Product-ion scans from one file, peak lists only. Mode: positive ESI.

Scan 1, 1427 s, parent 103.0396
peaks <- data.frame(mz_array = c(44.9925, 45.0341, 46.9869, 51.0236, 72.9374, 74.9357, 77.0389),
  intensity_array = c(5, 18, 3, 12, 6, 10, 100))

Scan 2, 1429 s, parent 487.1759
peaks <- data.frame(mz_array = c(70.0660, 122.0699, 150.0550, 231.0981, 276.0912, 282.0420, 341.8221, 356.8171, 361.1526, 406.1349, 417.2233, 429.1666, 471.2290, 487.1745),
  intensity_array = c(5, 4, 6, 5, 5, 7, 8, 8, 7, 8, 5, 6, 5, 100))

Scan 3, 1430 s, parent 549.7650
peaks <- data.frame(mz_array = c(456.7079, 457.2017, 496.2291, 504.7348, 505.2380, 513.7428, 514.2475, 517.2353, 526.2435, 526.7430, 534.7549, 535.2560, 535.7590, 549.7694),
  intensity_array = c(5, 4, 5, 17, 15, 8, 7, 6, 13, 7, 100, 70, 17, 6))

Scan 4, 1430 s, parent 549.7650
peaks <- data.frame(mz_array = c(426.6851, 456.7052, 504.7366, 505.2365, 505.7349, 513.7440, 514.2481, 517.2373, 525.7474, 526.2427, 534.7543, 535.2561, 535.7577, 549.7676),
  intensity_array = c(5, 9, 15, 17, 4, 5, 4, 4, 4, 7, 100, 57, 9, 5))

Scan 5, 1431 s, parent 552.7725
peaks <- data.frame(mz_array = c(70.0662, 507.7466, 516.7501, 529.2574, 531.7570, 534.7814, 535.2811, 537.7644, 538.2638, 538.7687, 542.7664, 543.7612, 544.2606, 552.7706),
  intensity_array = c(9, 15, 10, 8, 11, 37, 18, 100, 51, 8, 10, 9, 13, 94))

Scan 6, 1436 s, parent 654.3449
peaks <- data.frame(mz_array = c(72.0817, 116.0888, 228.1298, 403.2156, 472.2197, 531.7928, 540.2939, 540.8066, 541.2888, 593.6819, 597.2172, 614.2062, 636.3242, 654.3416),
  intensity_array = c(11, 2, 5, 2, 3, 2, 3, 2, 2, 2, 2, 2, 2, 100))

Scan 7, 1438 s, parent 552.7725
peaks <- data.frame(mz_array = c(70.0655, 157.1087, 507.7516, 525.7791, 529.2524, 531.7597, 534.2784, 534.7803, 535.2788, 537.7626, 538.2637, 538.7614, 544.2588, 552.7692),
  intensity_array = c(14, 17, 9, 10, 10, 9, 12, 42, 31, 100, 44, 17, 9, 78))

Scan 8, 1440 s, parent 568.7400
peaks <- data.frame(mz_array = c(186.1234, 254.1597, 445.6723, 446.1631, 475.6838, 523.2170, 523.7155, 524.2168, 544.7332, 545.2172, 553.2360, 553.7333, 554.2327, 554.7305),
  intensity_array = c(11, 39, 10, 8, 21, 10, 73, 60, 10, 10, 9, 100, 52, 8))

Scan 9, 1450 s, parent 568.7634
peaks <- data.frame(mz_array = c(110.0715, 186.1231, 523.7322, 538.7452, 539.2389, 544.7512, 545.2524, 550.7530, 553.7565, 554.2549, 559.7555, 560.2548, 560.7580, 568.7617),
  intensity_array = c(16, 6, 5, 17, 7, 8, 5, 5, 28, 13, 30, 19, 5, 100))

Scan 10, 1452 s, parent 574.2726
peaks <- data.frame(mz_array = c(74.0607, 175.1183, 216.0971, 288.2007, 414.1588, 474.1068, 485.1957, 486.1987, 500.2808, 501.2848, 502.1024, 564.7714, 565.2729, 565.7513),
  intensity_array = c(32, 16, 15, 75, 31, 26, 86, 17, 100, 17, 16, 19, 23, 16))

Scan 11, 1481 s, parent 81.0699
peaks <- data.frame(mz_array = c(41.0400, 53.0368, 62.9633, 77.9420, 79.0550),
  intensity_array = c(100, 9, 86, 50, 69))

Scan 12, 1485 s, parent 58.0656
peaks <- data.frame(mz_array = c(42.0341, 43.0426, 53.0144, 58.0655),
  intensity_array = c(33, 60, 8, 100))

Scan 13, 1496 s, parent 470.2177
peaks <- data.frame(mz_array = c(58.0661, 84.0815, 169.0594, 257.0960, 276.1726, 277.1784, 294.1840, 295.1881, 452.9890, 470.2137),
  intensity_array = c(6, 9, 11, 3, 100, 7, 46, 9, 4, 9))

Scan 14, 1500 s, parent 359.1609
peaks <- data.frame(mz_array = c(60.0439, 108.0818, 120.0789, 134.0996, 135.1133, 152.0695, 166.0855, 192.0658, 213.1081, 254.1112, 271.1420, 314.0409, 331.1635, 359.1597),
  intensity_array = c(6, 8, 7, 12, 7, 19, 6, 7, 6, 7, 6, 6, 100, 58))

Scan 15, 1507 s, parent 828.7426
peaks <- data.frame(mz_array = c(72.0814, 84.0792, 130.0841, 267.1439, 275.2077, 480.1660, 632.8680, 657.6691, 740.2797, 822.7413, 823.0561, 823.3983, 823.7179, 828.7399),
  intensity_array = c(6, 5, 3, 2, 7, 2, 4, 3, 5, 3, 7, 5, 3, 100))

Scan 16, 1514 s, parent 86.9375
peaks <- data.frame(mz_array = c(40.9692, 41.0385, 43.0367, 43.0552, 44.0502, 53.9393, 56.9402, 57.0578, 57.9872, 58.0641, 69.0663, 69.9341, 70.9425, 72.9386),
  intensity_array = c(4, 57, 13, 29, 35, 21, 20, 3, 5, 19, 4, 96, 100, 4))

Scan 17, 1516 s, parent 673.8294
peaks <- data.frame(mz_array = c(84.0813, 86.0951, 129.1016, 137.0588, 221.1412, 303.1667, 416.2477, 518.5291, 531.3025, 573.9754, 645.7072, 668.3672, 668.7024, 673.8257),
  intensity_array = c(24, 36, 85, 27, 28, 31, 40, 24, 23, 25, 24, 28, 42, 100))

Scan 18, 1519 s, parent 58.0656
peaks <- data.frame(mz_array = c(41.0269, 42.0342, 43.0435, 58.0646),
  intensity_array = c(10, 100, 27, 54))

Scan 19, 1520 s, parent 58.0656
peaks <- data.frame(mz_array = c(41.0383, 42.0345, 43.0426, 55.9347, 56.0494, 58.0657),
  intensity_array = c(22, 100, 31, 10, 18, 78))

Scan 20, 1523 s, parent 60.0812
peaks <- data.frame(mz_array = c(42.0341, 43.0186, 43.9718, 44.0502, 45.0579, 60.0816),
  intensity_array = c(14, 26, 7, 100, 19, 11))

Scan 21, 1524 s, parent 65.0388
peaks <- data.frame(mz_array = c(50.0163, 65.0384),
  intensity_array = c(100, 93))

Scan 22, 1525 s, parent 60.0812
peaks <- data.frame(mz_array = c(42.0344, 43.0182, 43.0291, 44.0499, 44.8961, 45.0583, 60.0796),
  intensity_array = c(6, 29, 13, 100, 3, 40, 12))

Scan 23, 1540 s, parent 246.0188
peaks <- data.frame(mz_array = c(51.9415, 91.0546, 100.9312, 105.0684, 117.0534, 132.9729, 139.8648, 144.0797, 161.0042, 173.9845, 176.0011, 199.9990, 202.8158, 204.9896),
  intensity_array = c(8, 4, 4, 6, 5, 54, 4, 10, 100, 10, 4, 6, 4, 4))

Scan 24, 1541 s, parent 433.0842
peaks <- data.frame(mz_array = c(72.0797, 110.0709, 130.0650, 132.1032, 171.9836, 200.0146, 244.0043, 245.0052, 373.0567, 397.0597, 415.0707, 433.0829),
  intensity_array = c(3, 3, 7, 5, 4, 11, 100, 6, 4, 3, 7, 21))

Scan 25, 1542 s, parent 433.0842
peaks <- data.frame(mz_array = c(129.0995, 130.0644, 141.1004, 172.0742, 200.0150, 221.0785, 225.9924, 244.0038, 245.0110, 315.9277, 345.1111, 373.0544, 415.0751, 433.0804),
  intensity_array = c(5, 9, 3, 9, 16, 4, 9, 100, 6, 3, 4, 3, 9, 26))

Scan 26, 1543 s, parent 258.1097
peaks <- data.frame(mz_array = c(55.0547, 56.0496, 60.0811, 86.0962, 104.1071, 105.1092, 117.0686, 124.9984, 168.0644, 184.0710, 194.0382),
  intensity_array = c(4, 4, 5, 19, 100, 4, 3, 12, 4, 11, 3))

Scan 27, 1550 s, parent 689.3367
peaks <- data.frame(mz_array = c(143.1174, 171.1130, 243.1310, 259.0901, 300.1530, 370.1202, 372.1703, 390.1846, 429.1945, 530.2424, 540.2318, 558.2383, 671.3266, 689.3403),
  intensity_array = c(56, 26, 30, 43, 46, 23, 60, 29, 63, 40, 24, 100, 29, 96))

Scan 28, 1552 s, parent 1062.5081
peaks <- data.frame(mz_array = c(104.0517, 378.2284, 400.3837, 514.2346, 755.3243, 760.3004, 788.1190, 839.1807, 886.5832, 1026.1102, 1046.0635, 1051.0016, 1060.4857, 1062.5048),
  intensity_array = c(6, 8, 4, 7, 4, 2, 2, 3, 11, 3, 2, 4, 5, 100))

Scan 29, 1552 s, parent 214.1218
peaks <- data.frame(mz_array = c(77.0394, 157.0903, 185.0811, 186.0892, 214.1213),
  intensity_array = c(4, 6, 10, 100, 62))

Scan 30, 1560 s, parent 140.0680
peaks <- data.frame(mz_array = c(49.9451, 51.9407, 53.9407, 54.9475, 55.0539, 55.9449, 57.9336, 65.9398, 66.9390, 83.9293, 94.0711, 95.9729, 96.0774, 98.9306),
  intensity_array = c(4, 32, 12, 88, 8, 5, 7, 7, 19, 100, 10, 13, 5, 5))

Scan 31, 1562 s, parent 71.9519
peaks <- data.frame(mz_array = c(42.0335, 44.0507, 55.0545, 56.0499, 57.0579, 71.9517),
  intensity_array = c(20, 77, 44, 25, 98, 100))

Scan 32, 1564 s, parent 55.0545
peaks <- data.frame(mz_array = c(51.0246, 51.0495),
  intensity_array = c(100, 5))

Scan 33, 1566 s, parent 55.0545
peaks <- data.frame(mz_array = c(53.0367),
  intensity_array = c(100))

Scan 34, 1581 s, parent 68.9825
peaks <- data.frame(mz_array = c(41.0027, 41.0384, 42.0348, 52.9384),
  intensity_array = c(59, 47, 100, 40))

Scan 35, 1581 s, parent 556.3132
peaks <- data.frame(mz_array = c(70.0671, 126.0537, 169.1329, 175.0660, 177.0170, 197.1256, 265.1510, 362.2015, 391.2304, 392.4707, 437.5089, 459.2569, 460.2556, 556.3117),
  intensity_array = c(6, 23, 25, 6, 7, 20, 7, 21, 7, 7, 7, 36, 5, 100))

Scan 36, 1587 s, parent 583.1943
peaks <- data.frame(mz_array = c(72.0786, 175.0666, 184.0746, 203.0682, 204.0692, 221.0775, 361.0826, 379.1010, 402.8565, 407.7354, 449.1113, 482.2113, 495.9847, 563.1427),
  intensity_array = c(7, 7, 12, 100, 8, 20, 9, 56, 11, 9, 10, 7, 11, 10))

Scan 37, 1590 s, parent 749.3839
peaks <- data.frame(mz_array = c(86.0954, 88.1129, 413.2134, 441.2077, 463.2019, 563.0297, 564.8262, 565.8492, 650.1185, 657.0755, 692.8722, 713.3654, 727.3253, 749.3793),
  intensity_array = c(11, 5, 5, 9, 8, 4, 3, 8, 5, 9, 5, 5, 4, 100))

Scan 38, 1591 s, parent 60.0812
peaks <- data.frame(mz_array = c(42.0340, 43.0185, 44.0131, 44.0503, 45.0575, 60.0812),
  intensity_array = c(21, 45, 5, 100, 70, 18))

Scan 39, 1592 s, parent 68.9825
peaks <- data.frame(mz_array = c(41.0392, 42.0337, 67.0526),
  intensity_array = c(100, 84, 33))

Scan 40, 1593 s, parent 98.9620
peaks <- data.frame(mz_array = c(40.9697, 43.0187, 53.9401, 54.9854, 55.9339, 55.9821, 56.9632, 57.9424, 62.9638, 69.9328, 70.9410, 71.9295, 80.9735, 81.9594),
  intensity_array = c(32, 68, 29, 24, 8, 17, 7, 22, 51, 16, 88, 23, 100, 29))

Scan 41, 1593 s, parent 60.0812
peaks <- data.frame(mz_array = c(42.0345, 43.0174, 44.0502, 45.0574, 60.0807),
  intensity_array = c(14, 8, 100, 31, 9))

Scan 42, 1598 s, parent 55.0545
peaks <- data.frame(mz_array = c(51.4005, 53.0405, 55.0530),
  intensity_array = c(6, 100, 20))

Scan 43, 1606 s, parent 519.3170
peaks <- data.frame(mz_array = c(45.0340, 73.0640, 89.0608, 114.0594, 115.0561, 133.0858, 158.0850, 159.0825, 202.1113, 203.1070, 246.1372, 247.1336, 334.1870, 467.2529),
  intensity_array = c(9, 9, 4, 65, 100, 4, 70, 89, 37, 80, 6, 9, 3, 4))

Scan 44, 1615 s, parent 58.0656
peaks <- data.frame(mz_array = c(42.0339, 58.0662),
  intensity_array = c(79, 100))

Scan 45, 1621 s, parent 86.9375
peaks <- data.frame(mz_array = c(40.9690, 41.0400, 42.0319, 43.0187, 43.0423, 43.0554, 44.0503, 45.0340, 53.9400, 56.0480, 57.0573, 58.9406, 69.9339, 70.9421),
  intensity_array = c(31, 13, 25, 40, 25, 46, 79, 66, 60, 25, 15, 16, 100, 61))

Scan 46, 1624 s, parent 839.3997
peaks <- data.frame(mz_array = c(185.0900, 208.1082, 249.1187, 310.1776, 402.1660, 522.2294, 540.2364, 641.2809, 712.3237, 804.3537, 808.7404, 821.3761, 822.3719, 839.3915),
  intensity_array = c(5, 11, 6, 17, 8, 13, 8, 11, 6, 7, 5, 38, 13, 100))

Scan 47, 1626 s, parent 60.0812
peaks <- data.frame(mz_array = c(42.0344, 43.0178, 44.0216, 44.0501, 44.4846, 45.0226, 45.0580, 60.0813),
  intensity_array = c(40, 21, 25, 100, 4, 17, 36, 71))

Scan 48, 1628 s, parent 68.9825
peaks <- data.frame(mz_array = c(40.9878, 41.0014, 41.0390, 42.0339, 52.9401, 54.0323, 65.9638),
  intensity_array = c(19, 14, 21, 100, 11, 20, 13))

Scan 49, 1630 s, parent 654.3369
peaks <- data.frame(mz_array = c(110.0699, 120.0805, 251.1540, 285.1306, 325.1959, 439.2028, 467.2041, 540.8560, 556.2803, 558.7553, 580.2880, 581.2845, 637.3041, 654.3335),
  intensity_array = c(11, 6, 5, 7, 11, 10, 27, 8, 5, 5, 14, 5, 7, 100))

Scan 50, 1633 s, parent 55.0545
peaks <- data.frame(mz_array = c(53.9388, 53.9685, 54.0100, 54.9368, 55.0118, 55.0326),
  intensity_array = c(100, 3, 41, 27, 76, 5))

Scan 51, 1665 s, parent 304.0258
peaks <- data.frame(mz_array = c(43.0544, 116.0348, 132.0991, 132.9710, 157.1107, 158.9856, 163.0766, 187.9538, 188.9587, 188.9976, 192.9938, 193.0821, 202.9796, 219.0086),
  intensity_array = c(15, 10, 12, 17, 12, 20, 13, 29, 9, 19, 11, 13, 11, 100))

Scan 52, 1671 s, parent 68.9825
peaks <- data.frame(mz_array = c(40.9872, 41.0025, 41.0088, 41.0392, 42.0339, 42.1229),
  intensity_array = c(40, 25, 10, 100, 77, 3))

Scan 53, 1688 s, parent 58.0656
peaks <- data.frame(mz_array = c(41.0379, 42.0350, 43.0422, 56.0484, 58.0659),
  intensity_array = c(11, 100, 18, 4, 46))

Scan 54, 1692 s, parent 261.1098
peaks <- data.frame(mz_array = c(56.0485, 57.0343, 70.9421, 98.0939, 121.0631, 155.0467, 174.0896, 179.1062, 183.0746, 184.0800, 189.1435, 219.1181, 243.1011, 244.0973),
  intensity_array = c(72, 66, 56, 51, 69, 79, 56, 53, 81, 100, 63, 62, 51, 55))

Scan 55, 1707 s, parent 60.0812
peaks <- data.frame(mz_array = c(40.9883, 42.0342, 43.0180, 44.0501, 45.0579, 60.0807),
  intensity_array = c(5, 18, 24, 100, 43, 11))

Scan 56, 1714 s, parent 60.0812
peaks <- data.frame(mz_array = c(42.0348, 43.0184, 44.0497, 45.0579, 45.5298, 60.0787),
  intensity_array = c(13, 29, 100, 42, 5, 5))

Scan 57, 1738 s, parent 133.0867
peaks <- data.frame(mz_array = c(41.0401, 45.0345, 46.9875, 51.9412, 65.0380, 68.9349, 68.9420, 71.9301, 72.9361, 73.0030, 83.9302, 89.0396, 89.0592, 105.0704),
  intensity_array = c(4, 100, 7, 7, 7, 13, 19, 11, 6, 6, 4, 4, 5, 10))

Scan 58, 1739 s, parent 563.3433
peaks <- data.frame(mz_array = c(59.0492, 73.0642, 89.0592, 114.0597, 115.0562, 154.0523, 158.0856, 159.0818, 177.1094, 202.1099, 203.1071, 246.1355, 247.1331, 563.3420),
  intensity_array = c(5, 5, 7, 39, 81, 4, 63, 100, 6, 28, 43, 7, 10, 5))

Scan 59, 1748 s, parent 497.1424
peaks <- data.frame(mz_array = c(73.0825, 86.0975, 195.0617, 195.0810, 321.1092, 322.1097, 349.9265, 353.0106, 365.1422, 394.1243, 421.1428, 422.9814, 473.4505, 489.2296),
  intensity_array = c(5, 4, 5, 5, 100, 19, 4, 4, 4, 5, 6, 8, 5, 6))

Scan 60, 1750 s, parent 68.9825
peaks <- data.frame(mz_array = c(41.0387, 55.9347),
  intensity_array = c(100, 51))

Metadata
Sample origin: Homo sapiens
Mass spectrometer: 6545 Q-TOF LC/MS
Title: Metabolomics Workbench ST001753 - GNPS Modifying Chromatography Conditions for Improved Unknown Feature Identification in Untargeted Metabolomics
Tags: GNPS
